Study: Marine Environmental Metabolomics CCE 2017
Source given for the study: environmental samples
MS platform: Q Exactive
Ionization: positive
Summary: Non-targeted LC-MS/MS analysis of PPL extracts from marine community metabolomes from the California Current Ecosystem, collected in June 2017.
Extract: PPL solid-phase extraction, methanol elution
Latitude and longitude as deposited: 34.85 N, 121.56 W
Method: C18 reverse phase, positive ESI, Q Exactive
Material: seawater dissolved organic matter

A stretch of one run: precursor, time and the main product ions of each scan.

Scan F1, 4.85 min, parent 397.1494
{397.1436, 100}
{379.1383, 86}
{273.1118, 84}
{333.1339, 83}
{319.1177, 73}
{365.1298, 67}
{301.1066, 65}
{227.1072, 64}
{315.1224, 63}
{361.1276, 61}
{245.1167, 56}
{287.1278, 56}
{351.1428, 55}
{259.1321, 52}
{229.1229, 52}
{199.1123, 52}
{185.0961, 51}
{259.0949, 51}

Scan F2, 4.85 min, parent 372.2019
{354.1916, 100}
{88.0394, 89}
{203.1066, 47}
{175.1118, 33}
{95.0856, 25}
{235.1329, 15}
{202.1225, 15}
{294.1687, 15}
{322.1656, 12}
{207.1380, 11}
{155.1066, 10}
{262.1433, 9}
{337.1280, 8}
{230.1177, 8}
{133.1010, 7}
{245.1168, 6}
{179.1068, 6}
{267.1580, 6}

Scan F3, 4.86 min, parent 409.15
{409.1494, 100}
{391.1381, 43}
{345.1344, 39}
{331.1186, 33}
{363.1447, 33}
{377.1280, 33}
{285.1116, 31}
{373.1243, 28}
{299.1274, 26}
{349.1311, 26}
{257.1168, 24}
{253.1232, 24}
{303.1239, 22}
{391.1809, 21}
{317.1428, 21}
{327.1228, 20}
{243.1010, 20}
{241.1217, 20}

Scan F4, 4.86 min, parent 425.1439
{407.1812, 100}
{343.1550, 90}
{361.1291, 90}
{393.1140, 76}
{329.1385, 75}
{389.1649, 74}
{227.1073, 72}
{241.1229, 70}
{393.1707, 68}
{347.1107, 65}
{315.1225, 65}
{379.1386, 64}
{257.1171, 63}
{283.0961, 61}
{301.1067, 60}
{319.1184, 59}
{269.1167, 58}
{301.1431, 56}

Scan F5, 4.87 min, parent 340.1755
{340.1756, 100}
{280.1539, 58}
{88.0393, 43}
{202.1226, 27}
{262.1436, 20}
{95.0855, 17}
{248.1280, 14}
{203.1066, 12}
{175.1119, 11}
{80.0497, 11}
{230.1176, 10}
{220.1332, 10}
{322.1647, 8}
{206.1174, 7}
{308.1487, 6}
{234.1488, 6}
{166.0861, 6}
{119.0855, 6}

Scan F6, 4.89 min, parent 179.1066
{179.1066, 100}
{133.1012, 48}
{161.0962, 27}
{107.0855, 21}
{105.0699, 12}
{119.0855, 9}
{93.0699, 8}
{91.0542, 6}
{121.0648, 5}
{136.0461, 5}
{137.0961, 5}
{151.1117, 5}
{133.0653, 4}
{109.0647, 3}
{161.0598, 3}
{135.1168, 3}
{137.0595, 3}
{97.9913, 3}

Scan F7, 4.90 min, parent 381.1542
{381.1574, 100}
{363.1463, 75}
{349.1379, 73}
{317.1387, 66}
{345.1336, 57}
{335.1507, 52}
{215.1068, 50}
{303.1236, 46}
{285.1120, 41}
{299.1280, 40}
{271.1327, 39}
{173.0962, 36}
{289.1437, 35}
{257.1168, 34}
{201.0901, 33}
{243.1016, 33}
{229.1219, 33}
{321.1367, 30}

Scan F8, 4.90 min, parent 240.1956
{240.1956, 100}
{104.0706, 56}
{172.1333, 31}
{87.0441, 17}
{86.0601, 7}
{170.1177, 6}
{112.1122, 5}
{116.0707, 5}
{98.0602, 4}
{109.1012, 3}
{222.0766, 3}
{107.0851, 2}
{102.0549, 2}
{93.0700, 2}
{95.0856, 2}
{81.0699, 2}
{208.0967, 2}
{121.1013, 1}

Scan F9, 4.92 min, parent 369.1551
{351.1450, 100}
{305.1384, 84}
{245.1171, 77}
{333.1332, 66}
{291.1240, 62}
{273.1124, 61}
{259.1319, 57}
{337.1384, 57}
{287.1276, 57}
{203.1063, 57}
{217.0856, 47}
{189.0905, 44}
{259.0946, 43}
{185.0959, 43}
{217.1227, 42}
{199.1125, 40}
{231.1019, 40}
{157.1013, 39}

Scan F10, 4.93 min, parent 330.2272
{81.0701, 100}
{176.0919, 100}
{144.0657, 47}
{95.0855, 45}
{137.1325, 37}
{116.0706, 24}
{84.0445, 21}
{158.0816, 11}
{159.0656, 10}
{295.1173, 10}
{313.1257, 7}
{79.0546, 6}
{235.0961, 5}
{267.1223, 5}
{281.1021, 5}
{249.1121, 4}
{312.1449, 4}
{253.1071, 3}

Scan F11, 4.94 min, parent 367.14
{367.1390, 100}
{349.1293, 50}
{303.1230, 49}
{321.1341, 35}
{331.1201, 32}
{215.1062, 31}
{257.1159, 31}
{243.1011, 31}
{335.1215, 31}
{229.1227, 30}
{331.1541, 29}
{275.1286, 28}
{303.1593, 27}
{289.1075, 27}
{261.1127, 26}
{171.1170, 25}
{243.1381, 25}
{285.1125, 25}

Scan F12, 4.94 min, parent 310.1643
{246.1124, 100}
{278.1383, 67}
{310.1643, 57}
{218.1177, 43}
{190.1226, 23}
{278.1071, 2}
{292.1184, 2}
{250.1076, 2}

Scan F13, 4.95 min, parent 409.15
{409.1496, 100}
{345.1345, 38}
{391.1367, 36}
{331.1199, 25}
{377.1288, 24}
{285.1121, 23}
{373.1247, 23}
{363.1436, 22}
{313.1073, 20}
{327.1293, 20}
{271.0954, 20}
{303.1234, 20}
{239.1061, 19}
{327.1591, 19}
{257.1166, 18}
{215.1070, 18}
{225.0926, 17}
{299.1283, 17}

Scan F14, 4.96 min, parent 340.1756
{340.1760, 100}
{280.1538, 45}
{88.0394, 41}
{202.1225, 27}
{248.1279, 25}
{203.1068, 17}
{95.0856, 15}
{308.1492, 14}
{230.1176, 13}
{262.1434, 13}
{175.1120, 12}
{80.0496, 12}
{220.1331, 11}
{152.0705, 10}
{290.1382, 9}
{234.1486, 8}
{322.1660, 8}
{102.0551, 7}

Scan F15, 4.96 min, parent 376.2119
{376.2121, 100}
{206.1177, 16}
{358.2026, 8}
{332.2220, 6}
{107.0856, 4}
{316.1913, 3}
{153.0912, 3}
{86.0964, 3}
{185.1646, 3}
{164.0738, 2}
{93.0700, 2}
{88.0393, 2}
{130.0864, 2}
{316.1169, 2}
{125.0962, 2}
{119.0859, 1}
{341.1233, 1}
{313.1268, 1}

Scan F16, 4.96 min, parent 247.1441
{202.1226, 100}
{247.1443, 67}
{230.1176, 31}
{174.0914, 15}
{174.1277, 13}
{212.1071, 10}
{215.1178, 5}
{176.1070, 5}
{229.1351, 4}
{200.0944, 4}
{148.1120, 3}
{218.1053, 3}
{201.0771, 3}
{184.1121, 3}
{176.1427, 3}
{159.1169, 3}
{173.0833, 2}
{187.1113, 2}

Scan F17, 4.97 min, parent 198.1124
{124.0757, 100}
{198.1124, 41}
{138.0914, 19}
{166.0863, 13}

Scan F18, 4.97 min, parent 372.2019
{354.1915, 100}
{262.1435, 55}
{202.1226, 52}
{294.1693, 52}
{88.0394, 25}
{322.1648, 21}
{206.1177, 18}
{234.1492, 18}
{203.1064, 15}
{230.1178, 14}
{175.1120, 14}
{228.1231, 11}
{95.0855, 11}
{337.1277, 11}
{174.1282, 9}
{166.0864, 8}
{355.1376, 8}
{309.1320, 7}

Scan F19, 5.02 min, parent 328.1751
{250.1437, 100}
{236.1281, 45}
{328.1750, 42}
{282.1694, 34}
{218.1177, 30}
{190.1226, 28}
{173.0962, 24}
{296.1486, 20}
{201.0909, 18}
{268.1541, 15}
{145.1011, 13}
{159.0806, 12}
{222.1490, 11}
{176.1069, 10}
{109.1012, 10}
{94.0651, 9}
{208.0968, 9}
{278.1379, 8}

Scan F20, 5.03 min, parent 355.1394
{231.1010, 100}
{203.1064, 91}
{319.1173, 91}
{277.1072, 87}
{259.0961, 82}
{291.1234, 82}
{337.1287, 79}
{189.0907, 77}
{217.0869, 75}
{309.1327, 70}
{217.1223, 70}
{245.1171, 69}
{319.1537, 65}
{323.1155, 65}
{273.1119, 63}
{305.1027, 63}
{249.1107, 62}
{213.0909, 59}

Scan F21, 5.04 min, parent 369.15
{305.1384, 100}
{351.1451, 89}
{291.1233, 86}
{333.1333, 82}
{273.1122, 79}
{217.1217, 78}
{203.1064, 73}
{231.1012, 72}
{245.1174, 69}
{287.1281, 64}
{323.1502, 63}
{217.0855, 59}
{259.1327, 59}
{189.0913, 58}
{319.1194, 54}
{173.0968, 51}
{337.1352, 49}
{199.1117, 48}

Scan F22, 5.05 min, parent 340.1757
{340.1759, 100}
{280.1540, 58}
{114.0914, 46}
{202.1225, 41}
{262.1434, 35}
{88.0394, 28}
{141.0911, 23}
{248.1279, 17}
{206.1176, 15}
{142.0946, 14}
{109.0649, 13}
{220.1334, 13}
{230.1177, 12}
{322.1649, 12}
{203.1066, 11}
{308.1127, 11}
{80.0497, 11}
{81.0700, 11}

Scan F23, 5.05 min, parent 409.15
{409.1493, 100}
{391.1354, 41}
{285.1125, 37}
{377.1275, 35}
{299.1281, 29}
{345.1363, 29}
{331.1194, 27}
{197.1358, 27}
{229.1214, 27}
{257.1156, 27}
{313.1068, 27}
{363.1423, 26}
{317.1395, 25}
{239.1069, 24}
{243.1008, 22}
{241.1225, 22}
{196.1332, 22}
{303.1232, 21}

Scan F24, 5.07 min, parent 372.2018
{354.1917, 100}
{88.0394, 81}
{203.1068, 47}
{175.1118, 35}
{95.0856, 23}
{119.0856, 17}
{235.1328, 17}
{294.1692, 14}
{340.1750, 14}
{202.1227, 14}
{207.1380, 11}
{322.1672, 11}
{337.1303, 11}
{262.1455, 10}
{155.1065, 10}
{230.1191, 8}
{179.1066, 7}
{234.1491, 7}

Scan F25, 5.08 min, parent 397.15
{397.1460, 100}
{319.1179, 75}
{301.1066, 68}
{333.1337, 63}
{273.1123, 62}
{379.1355, 51}
{361.1315, 50}
{315.1220, 49}
{255.1022, 48}
{231.1014, 47}
{203.1060, 46}
{361.1607, 46}
{287.1275, 46}
{213.0909, 45}
{259.0961, 44}
{173.0969, 43}
{189.0909, 42}
{365.1274, 41}

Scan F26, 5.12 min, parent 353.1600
{353.1640, 100}
{335.1499, 87}
{289.1437, 70}
{229.1221, 61}
{317.1388, 59}
{321.1465, 48}
{307.1537, 48}
{335.1119, 46}
{275.1271, 45}
{247.1324, 45}
{215.1072, 42}
{307.1172, 39}
{159.0807, 38}
{201.0913, 38}
{289.1084, 37}
{173.0961, 37}
{187.1120, 37}
{157.1013, 36}

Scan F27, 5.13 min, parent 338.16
{88.0394, 100}
{338.1590, 24}
{173.0962, 19}
{201.0910, 12}
{233.1173, 6}
{111.0804, 5}
{145.1013, 4}
{95.0855, 4}
{200.1069, 4}
{93.0699, 4}
{159.0806, 3}
{278.1389, 3}
{306.0973, 3}
{177.0911, 3}
{218.1179, 2}
{260.1287, 2}
{139.0751, 2}

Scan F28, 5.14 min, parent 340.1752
{340.1757, 100}
{294.1694, 89}
{175.1118, 46}
{95.0855, 43}
{203.1066, 41}
{202.1226, 28}
{262.1435, 24}
{80.0496, 24}
{207.1381, 22}
{234.1488, 22}
{133.1011, 19}
{161.0961, 18}
{166.0863, 16}
{119.0855, 16}
{230.1175, 13}
{140.0706, 13}
{308.1485, 12}
{280.1540, 11}

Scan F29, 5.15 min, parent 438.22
{184.0734, 100}
{86.0965, 17}
{388.1381, 5}
{136.0756, 5}
{403.1777, 5}
{406.1526, 5}
{420.1698, 4}
{104.1069, 4}
{328.1622, 4}
{346.1294, 4}
{109.0647, 4}
{342.1353, 3}
{421.1459, 3}
{146.1176, 3}
{268.1398, 3}
{203.1092, 3}
{402.1572, 3}
{197.0963, 3}

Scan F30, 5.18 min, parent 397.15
{397.1483, 100}
{379.1364, 57}
{319.1185, 54}
{138.0548, 49}
{301.1065, 49}
{245.1169, 48}
{333.1344, 48}
{273.1128, 48}
{347.1109, 46}
{227.1076, 43}
{291.1225, 43}
{365.1253, 41}
{361.1240, 39}
{361.1678, 38}
{173.0961, 38}
{259.0965, 36}
{351.1419, 36}
{287.1282, 36}

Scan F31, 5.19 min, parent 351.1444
{351.1450, 100}
{287.1280, 46}
{333.1349, 41}
{305.1383, 37}
{273.1130, 32}
{245.1163, 30}
{259.1321, 29}
{319.1267, 28}
{199.1121, 27}
{291.1269, 27}
{315.1223, 25}
{203.1065, 25}
{217.1221, 25}
{185.0961, 25}
{287.1642, 24}
{227.1069, 24}
{157.1013, 23}
{213.0908, 23}

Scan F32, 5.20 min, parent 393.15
{347.1497, 100}
{329.1390, 84}
{375.1411, 81}
{361.1355, 63}
{315.1205, 55}
{269.1178, 54}
{311.1277, 52}
{357.1337, 50}
{287.1281, 48}
{241.1233, 45}
{301.1467, 45}
{283.1322, 44}
{171.1168, 43}
{255.1389, 40}
{227.1066, 40}
{333.1366, 39}
{199.1112, 38}
{375.1904, 38}

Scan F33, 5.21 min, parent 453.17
{389.1617, 100}
{421.1565, 94}
{357.1343, 79}
{435.1726, 71}
{447.3490, 68}
{329.1388, 62}
{211.1119, 60}
{311.1272, 52}
{123.0805, 49}
{417.1580, 48}
{371.1477, 47}
{393.1602, 46}
{269.0815, 45}
{297.1114, 45}
{375.1467, 44}
{329.1032, 44}
{161.0963, 44}
{269.1176, 43}

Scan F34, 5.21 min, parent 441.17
{441.1762, 100}
{285.1119, 58}
{345.1337, 55}
{363.1461, 53}
{331.1194, 43}
{377.1599, 40}
{405.1559, 40}
{257.1169, 38}
{317.1384, 38}
{229.1232, 37}
{423.1638, 36}
{299.1268, 35}
{349.1293, 35}
{303.1227, 35}
{327.1237, 34}
{243.1018, 34}
{109.0649, 33}
{373.1306, 33}

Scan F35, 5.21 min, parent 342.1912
{162.0761, 100}
{121.1011, 97}
{93.0699, 46}
{116.0706, 40}
{130.0499, 34}
{84.0445, 20}
{342.1911, 11}
{145.0495, 9}
{89.0597, 5}
{149.0961, 4}
{91.0543, 3}
{105.0698, 2}
{79.0544, 2}

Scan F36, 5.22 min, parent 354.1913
{354.1916, 100}
{308.1850, 98}
{95.0855, 35}
{88.0393, 34}
{94.0651, 13}
{155.1067, 11}
{294.1693, 11}
{216.1385, 8}
{248.1642, 8}
{322.1648, 7}
{203.1068, 6}
{180.1019, 6}
{226.1076, 6}
{175.1118, 6}
{108.0807, 5}
{119.0855, 4}
{187.1119, 4}
{205.1224, 4}

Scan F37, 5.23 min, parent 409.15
{409.1479, 100}
{391.1346, 37}
{331.1182, 30}
{345.1348, 26}
{373.1708, 25}
{299.1279, 24}
{285.1120, 23}
{377.1741, 22}
{327.1590, 22}
{271.0959, 22}
{313.1069, 21}
{349.1304, 20}
{391.1876, 20}
{317.1400, 20}
{227.1067, 20}
{345.1675, 19}
{373.1209, 19}
{241.1221, 19}

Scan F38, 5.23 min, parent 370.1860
{80.0496, 100}
{310.1640, 75}
{370.1883, 58}
{250.1439, 45}
{140.0707, 43}
{168.0656, 31}
{278.1391, 27}
{144.0807, 23}
{352.1765, 23}
{292.1542, 19}
{232.1336, 19}
{123.0806, 18}
{200.0917, 18}
{335.1490, 16}
{218.1171, 14}
{190.1222, 13}
{289.1434, 12}
{338.1241, 12}

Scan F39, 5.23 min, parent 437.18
{89.0597, 100}
{405.1676, 68}
{359.1537, 61}
{133.0858, 58}
{211.1123, 55}
{419.1804, 54}
{419.1327, 50}
{299.1284, 49}
{281.1164, 47}
{227.1074, 46}
{313.1429, 44}
{271.0971, 43}
{313.1072, 42}
{201.0908, 42}
{295.1321, 41}
{355.1550, 40}
{401.1600, 40}
{373.1303, 39}

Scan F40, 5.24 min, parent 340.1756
{340.1757, 100}
{294.1693, 76}
{262.1435, 70}
{202.1225, 69}
{308.1484, 29}
{175.1118, 27}
{95.0855, 25}
{203.1066, 25}
{234.1488, 23}
{230.1176, 20}
{166.0863, 18}
{280.1540, 18}
{80.0496, 18}
{206.1175, 16}
{174.1277, 14}
{88.0393, 13}
{140.0706, 11}
{161.0960, 11}

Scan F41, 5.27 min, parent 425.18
{407.1276, 100}
{343.1546, 94}
{283.1322, 89}
{301.1066, 86}
{347.1154, 82}
{361.1684, 81}
{347.1493, 76}
{290.1587, 74}
{287.1280, 74}
{301.1420, 73}
{393.1696, 73}
{287.0965, 72}
{241.1235, 72}
{329.1382, 71}
{315.1234, 69}
{361.1284, 66}
{215.1078, 65}
{245.1174, 65}

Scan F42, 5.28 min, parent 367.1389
{367.1385, 100}
{349.1285, 49}
{215.1064, 40}
{349.1673, 37}
{331.1546, 36}
{321.1337, 35}
{229.1220, 34}
{289.1077, 34}
{243.1010, 33}
{303.1277, 33}
{243.1379, 32}
{257.1159, 32}
{201.0909, 31}
{303.1528, 31}
{285.1486, 30}
{271.1317, 30}
{275.1286, 28}
{331.1166, 28}

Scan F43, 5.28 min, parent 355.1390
{291.1230, 100}
{231.1012, 99}
{277.1068, 92}
{189.0914, 78}
{259.0967, 76}
{217.0866, 74}
{203.1065, 71}
{337.1258, 70}
{245.1178, 68}
{323.1168, 67}
{263.1265, 62}
{273.1139, 56}
{249.1118, 53}
{319.1537, 52}
{145.1009, 52}
{159.1165, 50}
{175.0753, 50}
{173.0960, 48}

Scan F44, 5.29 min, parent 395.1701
{395.1722, 100}
{377.1607, 73}
{331.1541, 61}
{363.1537, 54}
{271.1328, 53}
{359.1490, 50}
{313.1426, 49}
{317.1346, 44}
{215.1069, 44}
{285.1480, 44}
{317.1064, 43}
{243.1013, 43}
{257.1166, 41}
{229.1230, 40}
{299.1274, 40}
{349.1286, 37}
{201.0908, 36}
{377.1183, 36}

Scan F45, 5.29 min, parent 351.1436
{351.1450, 100}
{333.1338, 49}
{287.1280, 40}
{273.1125, 35}
{305.1389, 32}
{199.1116, 31}
{227.1070, 29}
{245.1167, 29}
{319.1241, 27}
{185.0963, 26}
{291.1232, 25}
{217.1227, 25}
{315.1223, 25}
{231.1017, 25}
{333.1718, 24}
{315.1587, 23}
{171.1169, 22}
{157.1009, 21}

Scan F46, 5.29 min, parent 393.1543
{393.1554, 100}
{375.1419, 39}
{347.1501, 30}
{329.1390, 26}
{241.1221, 25}
{269.1176, 23}
{315.1233, 22}
{361.1356, 21}
{255.1012, 20}
{273.1123, 20}
{357.1318, 19}
{283.1323, 18}
{287.1279, 18}
{227.1069, 18}
{301.1442, 18}
{213.0918, 17}
{311.1272, 17}
{333.1358, 17}

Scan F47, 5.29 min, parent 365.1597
{365.1630, 100}
{347.1508, 76}
{301.1432, 66}
{319.1544, 46}
{333.1417, 44}
{329.1382, 41}
{287.1279, 37}
{227.1069, 37}
{171.1166, 36}
{241.1227, 36}
{259.1332, 35}
{347.1115, 34}
{255.1375, 31}
{283.1332, 30}
{301.1095, 29}
{213.0915, 28}
{273.1486, 28}
{215.1077, 27}

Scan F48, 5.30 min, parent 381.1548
{381.1550, 100}
{317.1386, 60}
{363.1451, 54}
{257.1172, 45}
{349.1347, 44}
{229.1222, 43}
{303.1239, 43}
{275.1277, 42}
{345.1337, 41}
{335.1496, 40}
{299.1273, 38}
{215.1072, 36}
{243.1008, 35}
{285.1121, 35}
{201.0909, 32}
{105.0700, 31}
{173.0956, 31}
{271.1330, 29}

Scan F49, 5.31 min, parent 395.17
{395.1694, 100}
{377.1626, 46}
{331.1539, 40}
{359.1496, 39}
{313.1430, 33}
{271.1328, 33}
{211.1120, 27}
{257.1171, 26}
{285.1122, 25}
{299.1277, 25}
{363.1538, 25}
{317.1398, 25}
{317.1023, 24}
{243.1018, 23}
{229.1217, 23}
{144.0658, 23}
{229.0860, 23}
{205.0877, 22}

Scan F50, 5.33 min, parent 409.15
{409.1473, 100}
{391.1343, 34}
{377.1277, 28}
{331.1184, 27}
{345.1346, 26}
{243.1005, 22}
{373.1693, 21}
{215.1070, 20}
{303.1226, 20}
{363.1431, 20}
{373.1223, 20}
{257.1164, 18}
{317.1400, 17}
{327.1595, 17}
{229.1223, 17}
{241.1221, 17}
{243.1380, 17}
{391.1810, 16}

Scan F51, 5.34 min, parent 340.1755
{340.1760, 100}
{294.1693, 61}
{202.1226, 32}
{203.1065, 31}
{175.1118, 31}
{280.1540, 28}
{95.0855, 27}
{262.1432, 24}
{234.1487, 19}
{88.0394, 18}
{80.0496, 16}
{308.1488, 15}
{207.1382, 15}
{133.1012, 14}
{119.0855, 14}
{230.1178, 13}
{161.0961, 13}
{248.1276, 12}

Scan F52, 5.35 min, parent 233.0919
{233.0927, 100}
{147.0555, 37}
{87.0441, 13}
{215.0821, 9}
{161.0708, 5}
{173.0960, 5}
{159.1174, 5}
{145.1015, 4}
{187.1123, 4}
{201.0659, 3}
{215.1075, 3}
{131.0857, 3}
{173.1328, 3}
{159.0805, 3}
{119.0857, 2}
{117.0699, 2}
{105.0700, 1}
{187.1493, 1}

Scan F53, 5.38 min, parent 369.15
{273.1118, 100}
{245.1165, 97}
{291.1224, 86}
{333.1327, 85}
{231.1016, 85}
{351.1444, 84}
{305.1384, 79}
{319.1166, 68}
{203.1066, 66}
{287.1276, 65}
{369.1526, 64}
{337.1344, 63}
{217.0867, 62}
{217.1226, 60}
{173.0966, 57}
{227.1072, 55}
{157.1011, 55}
{259.1327, 55}

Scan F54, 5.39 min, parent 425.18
{329.1389, 100}
{241.1222, 99}
{227.1069, 92}
{283.1319, 90}
{393.1654, 87}
{315.1234, 84}
{109.0649, 82}
{407.1796, 82}
{301.1070, 80}
{241.0858, 79}
{343.1551, 78}
{273.1129, 77}
{301.1439, 75}
{389.1625, 74}
{347.1525, 72}
{255.1027, 72}
{269.1172, 70}
{361.1246, 70}

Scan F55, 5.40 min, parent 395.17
{395.1693, 100}
{377.1631, 43}
{359.1491, 35}
{331.1546, 34}
{317.1396, 30}
{363.1552, 30}
{299.1276, 29}
{313.1433, 28}
{271.1326, 26}
{229.1226, 26}
{257.1178, 24}
{285.1473, 23}
{187.1118, 22}
{345.1348, 22}
{227.1072, 22}
{243.1385, 21}
{239.1069, 21}
{201.0916, 20}

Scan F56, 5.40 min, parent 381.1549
{381.1553, 100}
{363.1439, 49}
{317.1389, 42}
{257.1169, 35}
{303.1229, 35}
{349.1346, 35}
{229.1220, 33}
{345.1340, 33}
{299.1274, 32}
{243.1015, 31}
{289.1436, 30}
{335.1500, 30}
{275.1284, 28}
{211.1125, 26}
{187.1123, 26}
{201.0910, 25}
{215.1075, 25}
{164.0710, 23}

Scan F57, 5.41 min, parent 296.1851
{296.1855, 100}
{175.1120, 18}
{203.1068, 16}
{187.1119, 12}
{95.0856, 11}
{204.1386, 8}
{145.1013, 8}
{264.1595, 8}
{207.1382, 7}
{159.1171, 7}
{119.0857, 7}
{85.0650, 7}
{133.1013, 6}
{147.1169, 6}
{236.1646, 5}
{235.1332, 5}
{94.0652, 5}
{168.1022, 5}

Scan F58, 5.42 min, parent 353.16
{353.1606, 100}
{335.1501, 85}
{289.1436, 79}
{317.1388, 62}
{229.1230, 58}
{275.1286, 58}
{307.1536, 55}
{243.1375, 54}
{271.1333, 53}
{215.1066, 52}
{173.0964, 50}
{321.1407, 47}
{187.1121, 47}
{257.1176, 46}
{189.0909, 45}
{203.1072, 44}
{201.0908, 42}
{159.1169, 41}

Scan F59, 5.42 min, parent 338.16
{124.0395, 100}
{95.0856, 88}
{173.0964, 72}
{270.2065, 72}
{338.1577, 56}
{138.0551, 41}
{228.1021, 38}
{306.1339, 37}
{186.0586, 36}
{246.1123, 34}
{201.0910, 32}
{320.1512, 28}
{278.1398, 26}
{152.0343, 26}
{218.1174, 26}
{190.0861, 25}
{200.1065, 25}
{145.1013, 24}

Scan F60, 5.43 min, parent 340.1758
{340.1767, 100}
{294.1694, 49}
{203.1067, 31}
{88.0394, 29}
{175.1120, 29}
{280.1545, 29}
{95.0856, 26}
{202.1226, 22}
{262.1439, 17}
{80.0496, 15}
{308.1133, 15}
{308.1494, 14}
{230.1172, 14}
{248.1284, 13}
{207.1394, 12}
{133.1013, 12}
{322.1298, 11}
{166.0861, 11}
